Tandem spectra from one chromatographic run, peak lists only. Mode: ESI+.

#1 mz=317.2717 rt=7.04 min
{"peaks": [[85.0874, 8], [105.0683, 8], [201.1693, 7], [226.0339, 5], [246.2167, 5], [255.2038, 12], [255.2331, 100], [256.2081, 5], [256.2402, 13], [315.2415, 9]]}

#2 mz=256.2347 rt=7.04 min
{"peaks": [[81.0707, 36], [88.0725, 21], [125.8988, 12], [133.0864, 10], [218.2143, 11], [239.1539, 12], [256.2321, 100]]}

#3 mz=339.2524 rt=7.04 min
{"peaks": [[117.0711, 6], [126.0466, 6], [137.1352, 8], [193.1133, 8], [212.0662, 7], [278.7261, 7], [281.1732, 6], [306.2520, 5], [337.1599, 9], [339.2496, 100]]}

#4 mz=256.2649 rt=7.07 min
{"peaks": [[83.0818, 2], [88.0765, 2], [102.0907, 3], [117.9808, 1], [168.1524, 2], [172.1728, 1], [193.9076, 2], [239.2056, 1], [241.8620, 2], [256.2651, 100]]}

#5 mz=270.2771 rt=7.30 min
{"peaks": [[120.9663, 73], [123.0892, 83], [141.1628, 100], [175.1140, 90], [189.1139, 77], [214.1263, 60], [228.2265, 77], [235.2107, 57]]}

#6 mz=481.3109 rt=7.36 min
{"peaks": [[89.0591, 20], [133.0876, 22], [177.1160, 12], [221.1419, 7], [239.2385, 6], [283.2629, 100], [284.2690, 26], [285.2668, 6], [479.3270, 9], [481.3082, 94]]}

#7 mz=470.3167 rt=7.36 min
{"peaks": [[83.0869, 7], [89.0597, 8], [144.0823, 9], [166.0926, 12], [239.2410, 7], [283.2650, 100], [284.2670, 13], [351.1996, 7], [377.2135, 8], [470.3166, 17]]}

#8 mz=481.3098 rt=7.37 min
{"peaks": [[87.0441, 3], [89.0594, 11], [133.0852, 17], [177.1141, 7], [221.1377, 4], [239.2384, 4], [283.2642, 62], [284.2684, 11], [479.3296, 7], [481.3072, 100]]}

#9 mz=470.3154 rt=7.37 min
{"peaks": [[83.0866, 9], [87.0437, 9], [89.0584, 9], [133.0872, 13], [240.2471, 8], [283.2620, 100], [284.2697, 19], [377.2120, 8], [377.2382, 8], [470.3121, 9]]}

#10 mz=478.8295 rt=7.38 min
{"peaks": [[87.0443, 3], [89.0583, 11], [133.0890, 15], [177.1158, 4], [199.1279, 4], [221.1411, 3], [239.2409, 4], [283.2632, 100], [284.2683, 18]]}

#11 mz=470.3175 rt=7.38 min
{"peaks": [[83.0877, 8], [89.0612, 15], [133.0915, 9], [175.0926, 5], [259.1983, 4], [283.2645, 100], [284.2679, 17], [285.2755, 5], [422.3504, 5], [467.3762, 4]]}

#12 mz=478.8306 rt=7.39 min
{"peaks": [[89.0594, 9], [102.0657, 3], [124.0783, 4], [133.0873, 7], [283.1978, 3], [283.2650, 100], [284.2691, 12], [318.2008, 3], [351.6883, 3]]}

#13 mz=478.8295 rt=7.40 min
{"peaks": [[89.0598, 13], [133.0871, 14], [190.1201, 3], [221.1351, 3], [254.1402, 3], [255.2313, 11], [283.2625, 100], [284.2676, 18], [351.2058, 6]]}

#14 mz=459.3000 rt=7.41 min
{"peaks": [[89.0572, 11], [133.0901, 19], [177.1135, 9], [225.0400, 5], [239.2354, 6], [240.2419, 5], [283.2634, 100], [284.2649, 20], [457.3494, 19], [459.2951, 99]]}

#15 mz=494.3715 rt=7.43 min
{"peaks": [[89.0624, 7], [221.1373, 8], [255.2331, 100], [256.2347, 28], [263.1427, 8], [276.1624, 8], [283.2640, 65], [373.2116, 8], [450.3523, 10], [494.3781, 15]]}

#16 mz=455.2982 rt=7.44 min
{"peaks": [[118.0936, 7], [210.1204, 6], [218.9671, 5], [239.1611, 6], [255.1355, 7], [277.2806, 5], [283.2656, 25], [296.1423, 6], [348.3425, 8], [455.3000, 100]]}

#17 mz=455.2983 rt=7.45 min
{"peaks": [[100.9948, 3], [121.1012, 5], [239.2380, 3], [283.2655, 11], [287.1967, 3], [322.1708, 3], [348.3059, 3], [432.7504, 4], [438.2224, 4], [455.3011, 100]]}

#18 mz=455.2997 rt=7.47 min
{"peaks": [[107.0859, 4], [177.1158, 10], [233.1922, 4], [239.2487, 5], [263.0679, 7], [263.2439, 4], [283.2696, 7], [395.7309, 6], [453.3080, 4], [455.2990, 100]]}

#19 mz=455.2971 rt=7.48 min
{"peaks": [[143.1024, 6], [227.1994, 8], [262.0520, 5], [393.2966, 5], [398.3520, 5], [411.1390, 6], [412.7200, 6], [439.1979, 5], [453.3183, 9], [455.3024, 100]]}

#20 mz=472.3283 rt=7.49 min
{"peaks": [[89.0622, 12], [125.1349, 12], [133.0853, 30], [170.1098, 12], [232.0782, 12], [283.2703, 31], [309.2803, 27], [371.2331, 15], [469.3169, 100], [470.3187, 45]]}

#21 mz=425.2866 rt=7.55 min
{"peaks": [[89.0505, 4], [115.0734, 4], [201.1247, 5], [205.1208, 4], [247.2383, 7], [251.0731, 4], [322.3277, 7], [404.0341, 6], [408.2645, 4], [425.2920, 100]]}

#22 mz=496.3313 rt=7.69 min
{"peaks": [[87.0450, 14], [118.0988, 13], [124.0847, 15], [177.1115, 27], [283.2619, 92], [427.3233, 13], [435.3069, 13], [477.3756, 27], [477.4127, 15], [496.3314, 100]]}

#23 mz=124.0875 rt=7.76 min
{"peaks": [[123.1003, 6], [124.0364, 12], [124.0879, 100]]}

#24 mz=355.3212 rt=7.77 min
{"peaks": [[103.0574, 10], [127.0941, 10], [131.0944, 20], [235.2503, 10], [313.2853, 11], [331.3031, 100], [332.3184, 18], [349.3147, 14], [350.3157, 13], [355.3219, 14]]}

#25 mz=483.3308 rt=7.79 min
{"peaks": [[481.3523, 100], [483.3345, 16]]}

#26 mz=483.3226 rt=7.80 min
{"peaks": [[339.1592, 4], [448.7337, 3], [480.4583, 3], [481.2585, 4], [481.3522, 100]]}

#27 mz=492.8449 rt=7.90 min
{"peaks": [[89.0585, 12], [117.0907, 5], [133.0869, 14], [155.1005, 6], [177.1123, 12], [221.1416, 7], [297.2820, 9], [311.2945, 100], [312.2966, 14], [475.3219, 4]]}

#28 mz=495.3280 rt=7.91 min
{"peaks": [[87.0444, 3], [89.0605, 21], [133.0876, 18], [177.1113, 13], [221.1383, 5], [267.2661, 4], [311.2959, 100], [312.2992, 22], [313.2987, 4], [495.3235, 86]]}

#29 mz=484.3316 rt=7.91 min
{"peaks": [[89.0583, 10], [144.0736, 6], [190.9500, 5], [267.2684, 10], [311.2959, 100], [312.2930, 7], [351.2021, 5], [481.2716, 6], [481.3559, 9], [481.8087, 7]]}

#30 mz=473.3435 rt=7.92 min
{"peaks": [[87.0467, 10], [89.0573, 26], [95.0872, 7], [133.0882, 37], [171.1420, 12], [177.1156, 15], [221.1370, 8], [311.2952, 100], [312.2987, 36], [471.3330, 20]]}

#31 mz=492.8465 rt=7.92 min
{"peaks": [[87.0431, 4], [89.0603, 13], [124.0820, 4], [131.0687, 4], [133.0880, 18], [171.1335, 4], [177.1124, 3], [297.2784, 10], [311.2970, 100], [312.2968, 13]]}

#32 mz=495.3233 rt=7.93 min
{"peaks": [[89.0598, 16], [95.0872, 3], [133.0857, 17], [175.0983, 3], [177.1120, 10], [199.1331, 4], [283.2633, 3], [311.2940, 91], [312.2967, 17], [495.3220, 100]]}

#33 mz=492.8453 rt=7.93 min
{"peaks": [[89.0616, 12], [133.0911, 8], [155.0931, 4], [177.1125, 9], [262.9549, 4], [297.2864, 5], [311.2966, 100], [312.2954, 18], [313.3073, 4], [433.2981, 4]]}

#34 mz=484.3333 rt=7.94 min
{"peaks": [[89.0599, 8], [133.0880, 11], [166.0876, 6], [188.1080, 7], [267.2663, 7], [311.2944, 100], [312.2979, 25], [343.2531, 7], [481.3476, 6], [482.3523, 6]]}

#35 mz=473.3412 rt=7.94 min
{"peaks": [[85.1049, 9], [89.0602, 20], [133.0876, 8], [171.1350, 8], [177.1140, 19], [199.1696, 5], [311.2975, 100], [312.2955, 25], [327.1985, 6], [471.3321, 20]]}

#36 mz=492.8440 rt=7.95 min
{"peaks": [[85.1005, 7], [89.0611, 12], [102.0681, 8], [117.0892, 7], [124.0769, 6], [133.0872, 19], [177.1117, 14], [297.2781, 9], [311.2950, 100], [312.3024, 20]]}

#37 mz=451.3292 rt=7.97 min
{"peaks": [[89.0606, 23], [98.9874, 13], [124.0837, 7], [133.0874, 20], [211.9791, 8], [227.2021, 10], [311.2985, 100], [312.2965, 12], [371.2249, 7], [449.2073, 8]]}

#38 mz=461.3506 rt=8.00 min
{"peaks": [[232.1330, 8], [265.0186, 9], [283.2636, 100], [284.2654, 25], [311.2931, 22], [312.3039, 12], [318.0758, 8], [342.7679, 8], [445.1475, 8], [459.2265, 10]]}

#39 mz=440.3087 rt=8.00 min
{"peaks": [[95.0886, 45], [137.1318, 30], [147.0816, 21], [182.9880, 30], [201.0920, 33], [311.2927, 100], [312.2901, 30], [345.2747, 23], [438.5050, 24]]}

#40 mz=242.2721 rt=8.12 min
{"peaks": [[85.1008, 100], [159.0009, 14], [205.0313, 20], [208.0716, 19], [223.2005, 24]]}

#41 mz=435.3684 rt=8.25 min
{"peaks": [[98.9846, 100], [116.9953, 8], [267.1711, 6], [311.2980, 35], [312.3023, 9], [323.2590, 3], [415.3069, 3], [417.3573, 5], [433.2986, 4]]}

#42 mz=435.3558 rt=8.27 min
{"peaks": [[98.9845, 100], [116.9953, 9], [181.9829, 5], [213.0069, 5], [216.0148, 5], [267.1758, 6], [281.1068, 7], [306.6679, 7], [311.2951, 43], [423.1140, 6]]}

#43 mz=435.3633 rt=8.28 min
{"peaks": [[98.9843, 100], [116.9967, 22], [210.9875, 7], [213.0076, 5], [214.9968, 4], [247.0134, 5], [267.1688, 5], [312.3012, 6], [433.3015, 8], [435.3619, 4]]}

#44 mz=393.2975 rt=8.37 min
{"peaks": [[86.0999, 4], [109.1025, 4], [110.0618, 3], [149.0250, 23], [167.0305, 5], [196.1720, 2], [233.2214, 3], [319.3044, 2], [391.3069, 5], [393.2998, 100]]}

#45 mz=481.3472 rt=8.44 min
{"peaks": [[109.1013, 10], [117.0909, 9], [121.1022, 9], [137.0952, 10], [141.1252, 9], [153.0548, 12], [207.1010, 11], [462.3819, 10], [466.3977, 14], [481.3509, 100]]}

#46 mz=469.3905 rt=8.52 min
{"peaks": [[135.1155, 4], [163.1150, 6], [176.0811, 4], [239.1157, 4], [342.8432, 6], [421.3504, 4], [466.5183, 8], [467.2257, 7], [467.3346, 91], [469.3868, 100]]}

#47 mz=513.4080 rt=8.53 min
{"peaks": [[511.3602, 100], [513.4128, 43]]}

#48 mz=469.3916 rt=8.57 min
{"peaks": [[123.0839, 8], [149.0946, 4], [183.1674, 7], [239.1524, 6], [284.3285, 4], [299.0740, 5], [407.2036, 4], [420.2290, 4], [467.3339, 38], [469.3878, 100]]}

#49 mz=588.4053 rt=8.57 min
{"peaks": [[115.0754, 20], [117.0903, 31], [227.2008, 42], [268.9255, 15], [309.3308, 16], [495.9810, 18], [558.0202, 38], [585.4324, 100], [586.0503, 86], [586.4434, 43]]}

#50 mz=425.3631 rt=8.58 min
{"peaks": [[87.0440, 5], [117.0560, 5], [270.2849, 6], [285.2316, 6], [396.7815, 5], [408.3428, 5], [408.3896, 6], [423.2333, 8], [423.3102, 7], [425.3576, 100]]}

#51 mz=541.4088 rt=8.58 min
{"peaks": [[87.0458, 22], [121.0984, 9], [186.1238, 22], [199.1383, 9], [282.2972, 15], [283.2813, 25], [299.3078, 11], [327.2249, 11], [371.2055, 9], [541.4100, 100]]}

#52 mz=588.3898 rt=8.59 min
{"peaks": [[95.0891, 20], [227.2009, 100], [345.3570, 20], [558.0084, 70], [585.3880, 22], [585.4391, 80], [585.9985, 27], [586.0417, 62], [586.4380, 35], [588.3942, 72]]}

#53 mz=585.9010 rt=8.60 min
{"peaks": [[93.0759, 18], [99.0818, 18], [102.0825, 18], [210.8211, 17], [227.2007, 98], [228.2054, 17], [475.9898, 19], [558.0214, 100], [582.4180, 21], [582.9056, 21]]}

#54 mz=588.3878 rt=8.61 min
{"peaks": [[117.0947, 12], [173.1559, 10], [199.1651, 13], [227.2024, 88], [228.2077, 19], [558.0220, 41], [585.4238, 12], [586.0488, 48], [586.4039, 35], [588.3907, 100]]}

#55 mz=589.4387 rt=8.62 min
{"peaks": [[87.0479, 28], [117.0893, 100], [175.1329, 60], [199.1315, 34], [227.2009, 57], [232.2052, 25], [310.3099, 51], [327.3384, 40], [558.0179, 51], [586.0446, 73]]}

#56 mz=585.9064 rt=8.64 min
{"peaks": [[81.0311, 22], [117.0906, 18], [210.8091, 18], [227.2017, 100], [233.1726, 27], [256.2332, 18], [523.5259, 19], [558.0138, 75], [577.3940, 27], [585.9132, 27]]}

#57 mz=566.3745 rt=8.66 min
{"peaks": [[87.0461, 13], [117.0545, 19], [168.1100, 8], [171.1415, 9], [227.1990, 47], [282.2832, 26], [309.2865, 9], [310.3101, 27], [564.4201, 10], [566.3746, 100]]}

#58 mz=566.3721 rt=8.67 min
{"peaks": [[85.0710, 15], [227.2006, 80], [282.2786, 60], [299.3115, 20], [309.2814, 25], [309.3291, 26], [310.3070, 35], [311.3179, 17], [327.3334, 22], [566.3778, 100]]}

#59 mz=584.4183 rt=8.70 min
{"peaks": [[202.1380, 19], [247.1823, 20], [256.2313, 17], [264.9364, 15], [267.9466, 15], [475.9956, 16], [525.8351, 15], [558.0181, 100], [581.4077, 16], [582.8736, 18]]}

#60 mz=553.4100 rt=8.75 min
{"peaks": [[87.0384, 4], [94.0724, 4], [117.0903, 5], [156.1374, 3], [230.1129, 4], [282.2733, 3], [286.0062, 3], [299.0557, 4], [550.6263, 5], [553.4112, 100]]}

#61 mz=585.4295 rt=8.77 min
{"peaks": [[86.0572, 17], [87.0469, 15], [117.0923, 44], [175.1369, 15], [204.1575, 18], [233.1822, 15], [505.3420, 15], [558.0150, 73], [582.3603, 21], [585.4359, 100]]}

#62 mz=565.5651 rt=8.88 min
{"peaks": [[99.0819, 11], [117.0939, 12], [175.1304, 11], [282.2812, 60], [283.2818, 17], [299.3069, 16], [309.3260, 17], [310.3130, 100], [327.3427, 29], [565.5699, 91]]}

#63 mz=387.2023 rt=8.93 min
{"peaks": [[97.0654, 7], [109.0975, 8], [149.0251, 7], [311.2180, 7], [329.0078, 7], [341.1928, 13], [342.2045, 7], [385.2618, 18], [385.3436, 17], [387.2014, 100]]}

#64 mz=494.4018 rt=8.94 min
{"peaks": [[98.9839, 100], [116.9944, 15], [140.0102, 8], [149.1324, 9], [263.1641, 6], [267.1649, 31], [285.1753, 6], [317.1735, 7], [435.3596, 24], [436.3768, 7]]}

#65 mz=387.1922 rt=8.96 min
{"peaks": [[145.0958, 12], [341.1958, 20], [385.1841, 19], [385.2580, 100]]}

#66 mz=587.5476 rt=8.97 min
{"peaks": [[151.1148, 12], [189.1313, 21], [204.9800, 15], [349.2485, 16], [475.9893, 15], [528.2042, 17], [558.0285, 54], [585.3970, 21], [586.0411, 67], [587.5547, 100]]}

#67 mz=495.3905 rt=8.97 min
{"peaks": [[87.0462, 5], [98.9838, 100], [151.1441, 6], [208.1250, 6], [260.1161, 7], [267.1659, 6], [435.3595, 16], [437.3701, 9], [457.3487, 13], [493.2158, 7]]}

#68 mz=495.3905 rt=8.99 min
{"peaks": [[98.9846, 100], [116.9956, 10], [258.2844, 8], [267.1735, 12], [283.1765, 13], [435.3607, 31], [436.3650, 11], [457.3381, 16], [493.3573, 8], [493.5402, 10]]}

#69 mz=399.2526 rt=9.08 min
{"peaks": [[89.0630, 10], [101.0958, 12], [118.0856, 10], [150.0901, 12], [177.1090, 10], [199.0724, 79], [299.1659, 100], [300.1685, 16], [397.3371, 18], [399.2563, 85]]}

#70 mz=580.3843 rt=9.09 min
{"peaks": [[101.0999, 21], [117.0904, 40], [157.1236, 24], [175.1359, 23], [215.1487, 31], [223.1309, 17], [255.2406, 40], [282.2787, 63], [380.7420, 18], [580.3884, 100]]}

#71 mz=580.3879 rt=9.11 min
{"peaks": [[117.0899, 45], [175.1331, 15], [186.1259, 18], [244.1664, 18], [282.2809, 15], [302.2183, 17], [429.2933, 16], [487.3266, 16], [578.4200, 22], [580.3853, 100]]}

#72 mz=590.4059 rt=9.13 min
{"peaks": [[87.0449, 8], [117.0932, 10], [175.1302, 8], [310.3121, 13], [311.2973, 8], [586.9036, 7], [587.4172, 12], [587.5455, 100], [588.5582, 17], [590.3976, 49]]}

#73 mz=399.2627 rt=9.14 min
{"peaks": [[83.0877, 15], [101.0907, 14], [121.0674, 11], [124.9956, 8], [199.0726, 37], [299.1209, 9], [299.1644, 100], [300.1650, 13], [322.7900, 12], [397.3510, 20]]}

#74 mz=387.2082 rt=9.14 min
{"peaks": [[131.0732, 28], [207.2097, 21], [208.0917, 23], [214.9142, 28], [271.1225, 24], [338.3604, 19], [339.3357, 33], [341.1964, 32], [385.2586, 100], [385.2991, 32]]}

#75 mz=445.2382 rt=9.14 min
{"peaks": [[117.0959, 7], [147.0724, 10], [179.1792, 10], [180.1140, 8], [322.1095, 7], [399.2406, 9], [429.3435, 8], [443.2463, 9], [443.2974, 17], [445.2405, 100]]}

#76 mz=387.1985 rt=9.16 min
{"peaks": [[83.0837, 11], [177.1132, 8], [193.1566, 9], [258.7491, 9], [330.7649, 7], [341.1951, 14], [342.1900, 8], [385.2536, 28], [385.2885, 8], [387.2042, 100]]}

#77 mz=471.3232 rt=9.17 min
{"peaks": [[98.9865, 52], [187.0328, 46], [204.1557, 63], [270.1431, 63], [286.8255, 48], [348.2211, 50], [453.2988, 100], [468.3632, 56], [469.1754, 46], [469.2411, 56]]}

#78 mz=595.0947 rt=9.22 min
{"peaks": [[117.0902, 25], [157.1038, 12], [157.1239, 19], [175.1334, 51], [233.1698, 26], [302.2009, 12], [310.3111, 100], [311.3069, 17], [350.2550, 16], [592.3061, 12]]}

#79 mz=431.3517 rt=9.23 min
{"peaks": [[85.1026, 7], [97.0982, 8], [98.9844, 100], [116.9973, 10], [151.0748, 18], [167.0728, 14], [186.1056, 6], [203.1103, 7], [429.2835, 15], [431.3476, 57]]}

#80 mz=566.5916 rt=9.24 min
{"peaks": [[281.2937, 12], [282.2799, 95], [283.2821, 18], [299.3057, 22], [309.3244, 9], [310.3108, 100], [311.3129, 15], [312.3204, 4], [327.3366, 15], [328.3381, 6]]}

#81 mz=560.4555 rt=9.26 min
{"peaks": [[124.0889, 60], [227.2016, 100], [228.1977, 20], [282.2787, 87], [283.2671, 16], [309.3256, 13], [310.3111, 56], [372.1462, 9], [434.3425, 9], [557.3102, 9]]}

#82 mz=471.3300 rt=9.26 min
{"peaks": [[85.1000, 5], [98.9797, 4], [137.0112, 4], [156.1465, 7], [174.1224, 4], [185.1732, 4], [234.1174, 4], [373.9850, 4], [468.3540, 4], [471.3291, 100]]}

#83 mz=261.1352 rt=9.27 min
{"peaks": [[86.0589, 62], [180.1132, 82], [228.9063, 56], [232.9043, 68], [247.0996, 50], [259.2828, 100]]}

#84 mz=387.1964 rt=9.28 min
{"peaks": [[179.0692, 8], [209.1626, 7], [283.1517, 11], [322.3130, 6], [327.1912, 6], [341.1923, 7], [368.1892, 8], [385.2617, 26], [385.3159, 9], [387.2009, 100]]}

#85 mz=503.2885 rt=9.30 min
{"peaks": [[123.1155, 11], [261.2634, 7], [281.8917, 7], [325.3161, 8], [457.2860, 15], [458.2556, 7], [469.3000, 6], [501.2986, 14], [501.3903, 11], [503.2841, 100]]}

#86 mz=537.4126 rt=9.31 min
{"peaks": [[89.0608, 5], [100.0776, 4], [130.9921, 4], [198.9040, 5], [222.1724, 4], [281.2922, 10], [282.2816, 46], [299.3203, 4], [535.5168, 4], [537.4123, 100]]}

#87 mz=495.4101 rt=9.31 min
{"peaks": [[98.9839, 100], [123.1177, 9], [187.0393, 18], [432.4367, 10], [435.3608, 32], [436.4289, 11], [451.0669, 9], [475.4168, 23], [476.0468, 9], [493.5587, 11]]}

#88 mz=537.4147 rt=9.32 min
{"peaks": [[134.0900, 4], [225.0462, 5], [281.2957, 5], [282.2775, 30], [283.2868, 14], [299.3089, 6], [300.3075, 4], [355.0578, 4], [456.3322, 4], [537.4150, 100]]}

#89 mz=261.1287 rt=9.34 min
{"peaks": [[90.9792, 8], [115.9640, 5], [157.1618, 7], [219.0751, 6], [249.9085, 6], [261.1280, 100]]}

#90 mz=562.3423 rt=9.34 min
{"peaks": [[281.2956, 12], [282.2796, 92], [299.3092, 16], [300.3065, 10], [310.3119, 100], [311.3151, 15], [327.3401, 14], [559.3849, 23], [559.5341, 6], [560.3880, 9]]}

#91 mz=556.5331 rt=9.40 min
{"peaks": [[124.0843, 31], [227.1980, 35], [520.5084, 33], [538.5287, 35], [538.7495, 15], [539.5208, 18], [553.3484, 32], [553.8510, 28], [554.4246, 35], [556.5347, 100]]}

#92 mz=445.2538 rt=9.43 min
{"peaks": [[98.1097, 21], [267.0186, 14], [277.1304, 25], [341.1832, 23], [382.2081, 15], [399.2040, 15], [399.2437, 48], [443.2169, 17], [443.2964, 54], [443.3342, 100]]}

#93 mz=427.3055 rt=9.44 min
{"peaks": [[90.9759, 7], [171.1421, 7], [175.0785, 10], [177.0037, 11], [233.1565, 9], [319.2952, 8], [385.3420, 10], [386.3543, 7], [386.8992, 7], [427.3030, 100]]}

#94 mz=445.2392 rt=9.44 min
{"peaks": [[89.0623, 13], [90.9775, 8], [109.0993, 8], [191.0989, 8], [236.1349, 9], [402.3600, 7], [443.1898, 11], [443.3084, 40], [443.3310, 51], [445.2389, 100]]}

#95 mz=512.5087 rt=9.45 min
{"peaks": [[89.0582, 38], [117.0864, 34], [227.2013, 32], [271.2757, 34], [290.8241, 36], [469.3122, 38], [494.4886, 61], [495.4981, 41], [510.4044, 42], [512.5031, 100]]}

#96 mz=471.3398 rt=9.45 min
{"peaks": [[104.9938, 56], [151.1751, 85], [212.2502, 60], [354.3261, 58], [363.0371, 65], [388.9660, 65], [411.3355, 71], [468.3414, 100], [468.3985, 85], [469.3476, 85]]}

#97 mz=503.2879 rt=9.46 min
{"peaks": [[200.1738, 67], [311.2939, 49], [376.8380, 42], [399.2360, 47], [457.2722, 100], [458.0230, 46], [464.2551, 42], [484.3412, 56], [501.3075, 47], [501.3453, 72]]}

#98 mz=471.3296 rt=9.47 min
{"peaks": [[225.1620, 7], [249.1396, 9], [260.2030, 8], [366.6718, 9], [373.1001, 9], [423.3159, 6], [451.3072, 7], [451.3597, 6], [469.3406, 6], [471.3278, 100]]}

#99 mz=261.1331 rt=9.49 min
{"peaks": [[107.0826, 6], [121.0684, 11], [163.1139, 6], [173.0997, 10], [175.0247, 5], [231.9011, 6], [234.0856, 6], [235.0867, 7], [259.2819, 5], [261.1307, 100]]}

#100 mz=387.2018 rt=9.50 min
{"peaks": [[119.0911, 9], [121.0675, 9], [135.1235, 11], [150.9297, 12], [342.1942, 12], [342.7777, 14], [383.7979, 12], [385.2549, 31], [385.3454, 100], [387.1986, 99]]}

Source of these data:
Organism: Homo sapiens
Instrument: maXis
Study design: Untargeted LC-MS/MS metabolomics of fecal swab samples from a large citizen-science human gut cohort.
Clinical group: unhealthy (not otherwise specified)
Material: feces
Extract: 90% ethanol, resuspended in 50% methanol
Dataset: AmericanGut3K dataset
Keywords: Fecal
